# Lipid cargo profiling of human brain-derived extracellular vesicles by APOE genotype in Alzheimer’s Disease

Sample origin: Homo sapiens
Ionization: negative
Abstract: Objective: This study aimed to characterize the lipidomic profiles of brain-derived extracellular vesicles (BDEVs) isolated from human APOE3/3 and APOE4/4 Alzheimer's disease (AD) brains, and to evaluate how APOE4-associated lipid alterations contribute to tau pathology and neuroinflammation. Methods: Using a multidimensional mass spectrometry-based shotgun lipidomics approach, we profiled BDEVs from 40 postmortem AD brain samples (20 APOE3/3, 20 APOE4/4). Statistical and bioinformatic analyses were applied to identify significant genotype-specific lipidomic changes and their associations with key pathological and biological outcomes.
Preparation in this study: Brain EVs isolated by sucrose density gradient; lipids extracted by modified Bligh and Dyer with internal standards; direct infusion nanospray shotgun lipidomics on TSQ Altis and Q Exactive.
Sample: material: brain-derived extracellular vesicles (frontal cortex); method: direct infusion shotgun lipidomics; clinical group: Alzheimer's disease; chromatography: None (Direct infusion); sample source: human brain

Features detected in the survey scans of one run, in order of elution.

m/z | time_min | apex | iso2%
562.588 | 2.10 | 4.8e4 | -
783.537 | 2.11 | 7.2e4 | -
841.536 | 2.12 | 5.6e4 | -
632.493 | 2.13 | 7.2e4 | -
781.521 | 2.13 | 6.7e4 | -
886.509 | 2.13 | 6.4e4 | -
826.559 | 2.17 | 7.1e4 | -
821.858 | 2.18 | 6.9e4 | -
793.504 | 2.18 | 6.4e4 | -
642.947 | 2.19 | 6.4e4 | -
744.955 | 2.20 | 6.8e4 | -
753.505 | 2.22 | 6.9e4 | -
827.494 | 2.22 | 6.6e4 | -
918.544 | 2.23 | 7.2e4 | -
851.564 | 2.23 | 6.3e4 | -
742.942 | 2.23 | 6.1e4 | -
868.608 | 2.25 | 6.4e4 | -
954.844 | 2.26 | 6.8e4 | -
587.319 | 2.26 | 5.9e4 | -
723.518 | 2.28 | 6.5e4 | -
669.580 | 2.29 | 7.0e4 | -
652.480 | 2.30 | 6.9e4 | -
947.515 | 2.30 | 6.9e4 | -
868.564 | 2.30 | 6.8e4 | -
752.536 | 2.30 | 6.4e4 | -
650.368 | 2.31 | 6.3e4 | -
891.690 | 2.32 | 7.2e4 | -
856.645 | 2.33 | 7.0e4 | -
830.554 | 2.33 | 6.5e4 | -
661.548 | 2.34 | 6.9e4 | -
562.315 | 2.34 | 6.6e4 | -
950.533 | 2.37 | 6.9e4 | -
774.965 | 2.37 | 6.5e4 | -
587.319 | 2.37 | 6.3e4 | -
838.596 | 2.37 | 6.1e4 | -
827.563 | 2.38 | 6.6e4 | -
856.498 | 2.38 | 6.0e4 | -
868.607 | 2.39 | 5.5e4 | -
971.945 | 2.41 | 6.3e4 | -
851.563 | 2.42 | 7.0e4 | -
830.520 | 2.42 | 6.9e4 | -
770.572 | 2.42 | 6.5e4 | -
601.461 | 2.42 | 7.2e4 | -
650.368 | 2.42 | 5.7e4 | -
756.556 | 2.43 | 6.4e4 | -
830.593 | 2.43 | 6.3e4 | -
709.442 | 2.43 | 5.9e4 | -
841.536 | 2.44 | 6.1e4 | -
814.597 | 2.46 | 6.7e4 | -
870.660 | 2.47 | 5.5e4 | -
701.494 | 2.49 | 7.0e4 | -
585.435 | 2.50 | 6.8e4 | -
844.948 | 2.50 | 6.3e4 | -
565.334 | 2.50 | 6.2e4 | -
912.570 | 2.52 | 6.4e4 | -
755.579 | 2.52 | 6.0e4 | -
846.622 | 2.53 | 6.8e4 | -
753.505 | 2.54 | 7.0e4 | -
698.472 | 2.55 | 6.3e4 | -
832.609 | 2.56 | 6.0e4 | -
774.965 | 2.59 | 6.7e4 | -
878.676 | 2.60 | 6.6e4 | -
557.321 | 2.61 | 6.8e4 | -
758.491 | 2.61 | 5.7e4 | -
783.536 | 2.62 | 7.1e4 | -
886.655 | 2.62 | 6.2e4 | -
772.536 | 2.63 | 7.1e4 | -
709.442 | 2.64 | 7.2e4 | -
752.535 | 2.65 | 6.9e4 | -
847.628 | 2.65 | 5.7e4 | -
876.652 | 2.67 | 7.1e4 | -
891.689 | 2.69 | 7.0e4 | -
570.466 | 2.70 | 7.0e4 | -
594.342 | 2.70 | 7.0e4 | -
856.499 | 2.70 | 6.3e4 | -
632.492 | 2.73 | 7.1e4 | -
805.543 | 2.74 | 6.9e4 | -
661.548 | 2.74 | 6.7e4 | -
871.951 | 2.76 | 7.2e4 | -
774.965 | 2.76 | 5.8e4 | -
655.563 | 2.77 | 7.1e4 | -
627.560 | 2.79 | 6.0e4 | -
827.563 | 2.81 | 7.3e4 | -
975.836 | 2.81 | 6.9e4 | -
830.592 | 2.85 | 7.0e4 | -
594.342 | 2.86 | 7.3e4 | -
820.951 | 2.86 | 7.0e4 | -
711.626 | 2.86 | 6.8e4 | -
763.511 | 2.87 | 5.3e4 | -
949.567 | 2.90 | 7.0e4 | -
591.404 | 2.90 | 7.0e4 | -
622.373 | 2.91 | 7.1e4 | -
827.562 | 2.93 | 7.2e4 | -
698.604 | 2.95 | 7.0e4 | -
848.596 | 2.96 | 7.0e4 | -
870.514 | 2.96 | 6.9e4 | -
944.807 | 2.97 | 7.1e4 | -
856.645 | 2.97 | 6.7e4 | -
918.543 | 2.99 | 6.3e4 | -
634.337 | 3.00 | 6.9e4 | -
